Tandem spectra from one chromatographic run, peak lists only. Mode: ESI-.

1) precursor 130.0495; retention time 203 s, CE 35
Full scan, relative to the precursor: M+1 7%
strong (>30%): 88.0389
medium (5-30%): 130.0494

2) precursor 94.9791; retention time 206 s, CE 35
strong (>30%): 76.9685 94.9791

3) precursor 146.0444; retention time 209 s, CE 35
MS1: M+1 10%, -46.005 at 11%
strong (>30%): 59.0124 74.0234 87.0074 102.0546 146.0444
medium (5-30%): 64.9135 74.9547 82.0504 143.0957

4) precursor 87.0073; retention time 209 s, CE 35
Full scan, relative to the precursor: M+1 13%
strong (>30%): 87.0073
medium (5-30%): 50.3606 63.3187 67.3215 68.1802 81.0915

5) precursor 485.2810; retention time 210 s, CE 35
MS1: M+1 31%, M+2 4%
strong (>30%): 485.2811
medium (5-30%): 53.9214
weak (<5%): 53.9186 75.8969 442.6902 456.5540

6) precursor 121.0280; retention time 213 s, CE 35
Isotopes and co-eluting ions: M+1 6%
strong (>30%): 121.0280
medium (5-30%): 93.0329
weak (<5%): 53.5259 54.1300 56.8019 75.9327 107.2677 110.5932

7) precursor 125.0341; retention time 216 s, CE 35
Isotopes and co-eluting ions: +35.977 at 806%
strong (>30%): 91.2436 97.0645 125.0341
medium (5-30%): 51.5894 52.3560 67.2923 100.0758

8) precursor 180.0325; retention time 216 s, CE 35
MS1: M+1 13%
strong (>30%): 119.0487 135.0436 151.0152 163.0387
medium (5-30%): 62.9626 72.9916 80.9639 108.0437 122.0417 127.1362 135.0534 168.0683

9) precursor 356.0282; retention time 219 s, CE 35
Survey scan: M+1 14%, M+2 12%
strong (>30%): 166.0165
weak (<5%): 79.9557

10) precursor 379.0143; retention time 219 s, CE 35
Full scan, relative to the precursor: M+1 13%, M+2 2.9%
strong (>30%): 89.0229 117.0179
medium (5-30%): 59.0124 71.0124
weak (<5%): 72.9916 135.0285 166.0168

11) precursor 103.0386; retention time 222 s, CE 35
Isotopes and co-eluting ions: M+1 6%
strong (>30%): 59.0124 103.0385
medium (5-30%): 57.0332 60.0076

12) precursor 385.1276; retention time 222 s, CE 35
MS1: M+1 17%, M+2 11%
strong (>30%): 166.0166
weak (<5%): 79.9556

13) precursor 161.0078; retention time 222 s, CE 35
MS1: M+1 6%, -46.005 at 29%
strong (>30%): 59.0124 71.0123 74.0233 89.0229
medium (5-30%): 60.9916 72.9682 72.9916 75.0267 88.0389 99.0260 117.0179 117.0373 143.0332 143.0697

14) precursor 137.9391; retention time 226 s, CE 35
strong (>30%): 73.0280 78.9576 101.9581 124.6016
medium (5-30%): 51.5560 54.4409

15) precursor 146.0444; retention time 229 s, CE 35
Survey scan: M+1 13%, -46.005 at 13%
strong (>30%): 59.0123 85.0280 87.0075
medium (5-30%): 119.8774 129.0181

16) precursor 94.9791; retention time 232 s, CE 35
strong (>30%): 76.9686 94.9791

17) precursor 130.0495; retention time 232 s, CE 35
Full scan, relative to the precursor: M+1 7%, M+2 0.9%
strong (>30%): 88.0389
medium (5-30%): 58.0284 130.0494
weak (<5%): 89.0422

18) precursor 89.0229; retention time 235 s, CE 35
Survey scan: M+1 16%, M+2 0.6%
strong (>30%): 89.0230
weak (<5%): 71.0124 87.0073

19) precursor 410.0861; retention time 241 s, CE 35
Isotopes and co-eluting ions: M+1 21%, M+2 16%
strong (>30%): 166.0166
weak (<5%): 79.9557

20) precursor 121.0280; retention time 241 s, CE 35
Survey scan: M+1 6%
strong (>30%): 121.0280
medium (5-30%): 93.0333
weak (<5%): 89.0226

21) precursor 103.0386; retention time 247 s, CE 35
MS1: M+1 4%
strong (>30%): 73.0280
medium (5-30%): 59.0124 103.0385
weak (<5%): 57.0332

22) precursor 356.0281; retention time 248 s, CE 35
strong (>30%): 166.0166
weak (<5%): 79.9560

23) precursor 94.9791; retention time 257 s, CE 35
strong (>30%): 76.9685 94.9791

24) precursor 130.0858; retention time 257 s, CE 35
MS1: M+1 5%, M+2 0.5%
strong (>30%): 130.0859
weak (<5%): 58.0284 88.0390

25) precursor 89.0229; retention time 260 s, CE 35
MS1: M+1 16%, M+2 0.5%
strong (>30%): 89.0230
weak (<5%): 71.0124 72.9794 87.0073

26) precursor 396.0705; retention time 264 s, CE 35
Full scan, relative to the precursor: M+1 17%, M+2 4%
strong (>30%): 152.0010
weak (<5%): 79.9558

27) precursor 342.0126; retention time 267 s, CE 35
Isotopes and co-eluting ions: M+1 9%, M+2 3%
strong (>30%): 152.0010
weak (<5%): 79.9558

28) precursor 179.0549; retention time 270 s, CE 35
strong (>30%): 119.0485 135.0435 163.0389
medium (5-30%): 72.9916 78.9578 80.9639 87.0450 151.0153 154.0820 161.9985

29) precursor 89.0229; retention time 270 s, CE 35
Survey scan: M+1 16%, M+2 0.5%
strong (>30%): 59.0124 73.0190 74.9893
medium (5-30%): 58.0045 71.0125 72.9917 74.0224 89.0230

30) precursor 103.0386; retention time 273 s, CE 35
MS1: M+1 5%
strong (>30%): 59.0237 73.0280
medium (5-30%): 57.0332 59.0124 60.0077 103.0385

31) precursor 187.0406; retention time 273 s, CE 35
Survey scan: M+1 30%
strong (>30%): 115.0194 187.0404
medium (5-30%): 58.0284 125.0705 127.0496 145.0604
weak (<5%): 71.0122 101.0704 114.0228 116.0225 128.0339 143.0810 169.0600

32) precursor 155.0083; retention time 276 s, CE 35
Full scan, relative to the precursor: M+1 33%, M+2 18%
strong (>30%): 111.0186
medium (5-30%): 112.0220

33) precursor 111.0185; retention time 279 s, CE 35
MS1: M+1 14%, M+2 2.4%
strong (>30%): 111.0186
medium (5-30%): 83.0124
weak (<5%): 60.9079 89.0011

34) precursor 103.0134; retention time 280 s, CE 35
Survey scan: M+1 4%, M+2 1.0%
strong (>30%): 59.0237 73.0280
medium (5-30%): 57.0332 59.0125 60.0077

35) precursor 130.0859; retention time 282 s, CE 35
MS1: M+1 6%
strong (>30%): 130.0858
weak (<5%): 130.0407 130.0506 130.1255

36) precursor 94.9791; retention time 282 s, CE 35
strong (>30%): 76.9685 94.9791

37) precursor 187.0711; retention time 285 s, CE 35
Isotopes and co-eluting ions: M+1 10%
strong (>30%): 58.0284 125.0705 127.0498 145.0604 187.0711
medium (5-30%): 101.0705 115.0193 128.0338 143.0812 169.0603
weak (<5%): 84.0440 148.0424

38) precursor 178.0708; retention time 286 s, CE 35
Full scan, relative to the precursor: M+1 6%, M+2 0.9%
strong (>30%): 60.9916
medium (5-30%): 116.0703

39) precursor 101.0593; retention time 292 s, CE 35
strong (>30%): 56.9944 60.9917 101.0593
weak (<5%): 61.9869 73.0280 99.0415

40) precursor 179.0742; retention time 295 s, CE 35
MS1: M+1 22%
strong (>30%): 110.0708 124.0060 135.0434 151.0157 152.0014 163.0389

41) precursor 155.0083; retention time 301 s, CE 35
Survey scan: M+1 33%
strong (>30%): 111.0185
medium (5-30%): 109.0393 112.0219 137.0341
weak (<5%): 93.0445

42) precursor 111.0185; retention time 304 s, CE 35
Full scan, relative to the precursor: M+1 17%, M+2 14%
strong (>30%): 83.0124 111.0186
medium (5-30%): 55.0176 71.0128

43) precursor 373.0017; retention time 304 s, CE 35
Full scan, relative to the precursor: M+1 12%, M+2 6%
strong (>30%): 199.0365
medium (5-30%): 62.9627
weak (<5%): 80.9731 198.9556

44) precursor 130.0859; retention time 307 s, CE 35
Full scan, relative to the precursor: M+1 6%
strong (>30%): 130.0858
weak (<5%): 68.0209 87.0439

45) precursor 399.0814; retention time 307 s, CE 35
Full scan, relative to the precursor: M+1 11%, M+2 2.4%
strong (>30%): 199.0365
medium (5-30%): 62.9627

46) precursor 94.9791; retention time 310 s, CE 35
strong (>30%): 76.9686 94.9791

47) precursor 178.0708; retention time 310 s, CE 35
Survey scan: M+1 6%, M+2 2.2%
strong (>30%): 60.9917
medium (5-30%): 116.0704

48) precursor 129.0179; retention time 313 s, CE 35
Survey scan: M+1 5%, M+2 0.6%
strong (>30%): 57.0332 67.0175
medium (5-30%): 58.9925 68.9942 85.0280 129.0176
weak (<5%): 55.0176 71.0125 83.0122

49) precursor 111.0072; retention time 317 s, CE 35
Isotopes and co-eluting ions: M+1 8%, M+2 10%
strong (>30%): 68.9944
medium (5-30%): 51.1945 53.2625 54.9825 62.1670 69.0332

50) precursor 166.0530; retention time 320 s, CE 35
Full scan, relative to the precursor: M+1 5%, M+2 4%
strong (>30%): 79.9558 166.0529
weak (<5%): 68.9943 80.9636

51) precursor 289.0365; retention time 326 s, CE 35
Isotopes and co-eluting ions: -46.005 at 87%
strong (>30%): 115.0195 129.0182
medium (5-30%): 59.9720 121.1039 237.8240

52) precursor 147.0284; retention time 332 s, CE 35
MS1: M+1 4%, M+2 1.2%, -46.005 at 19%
strong (>30%): 133.0143
medium (5-30%): 59.0125 63.9612 89.0229 101.0232 107.0355 126.0300 131.0336 132.9988

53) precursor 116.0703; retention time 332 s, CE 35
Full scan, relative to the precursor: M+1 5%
strong (>30%): 116.0702
weak (<5%): 59.0123 60.9917 71.0122 72.9680 72.9915

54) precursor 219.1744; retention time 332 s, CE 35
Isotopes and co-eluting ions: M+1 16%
strong (>30%): 219.1745
weak (<5%): 84.0439 144.0432

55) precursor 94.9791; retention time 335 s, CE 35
strong (>30%): 76.9685 94.9791

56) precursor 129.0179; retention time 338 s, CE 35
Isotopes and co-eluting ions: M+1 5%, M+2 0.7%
strong (>30%): 57.0332 67.0175
medium (5-30%): 58.9924 68.9942 85.0280 129.0184
weak (<5%): 55.0177 71.0126 83.0126

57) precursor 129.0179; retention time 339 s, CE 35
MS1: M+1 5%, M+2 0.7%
strong (>30%): 70.0284 88.0389 102.0182
medium (5-30%): 67.0175 72.0076 74.0233 84.0078 84.9945 87.0438

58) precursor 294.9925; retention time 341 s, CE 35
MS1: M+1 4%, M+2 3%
strong (>30%): 111.0074 120.9756 138.9862 155.0144 188.9848 232.9923
medium (5-30%): 83.0124 129.0179 144.9944 189.0015
weak (<5%): 88.9989 102.1052 170.9908 290.3160

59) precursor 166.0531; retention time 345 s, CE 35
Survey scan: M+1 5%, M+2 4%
strong (>30%): 79.9559 166.0530
weak (<5%): 68.9943 80.9637

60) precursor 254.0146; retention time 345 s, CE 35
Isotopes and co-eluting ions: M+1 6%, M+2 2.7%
strong (>30%): 61.9869
medium (5-30%): 136.0063 162.0218 178.0166 192.0324
weak (<5%): 80.9636 166.0526

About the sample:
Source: Mus musculus
Mass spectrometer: Thermo Q Exactive Orbitrap
Health: diabetic pregnancy (hyperglycemic)
Material: fetal brain
Time: embryonic day 15
Genotype: Akita diabetic dam
Treatment: 13C-glucose infusion of dam for 3 hours
Sample: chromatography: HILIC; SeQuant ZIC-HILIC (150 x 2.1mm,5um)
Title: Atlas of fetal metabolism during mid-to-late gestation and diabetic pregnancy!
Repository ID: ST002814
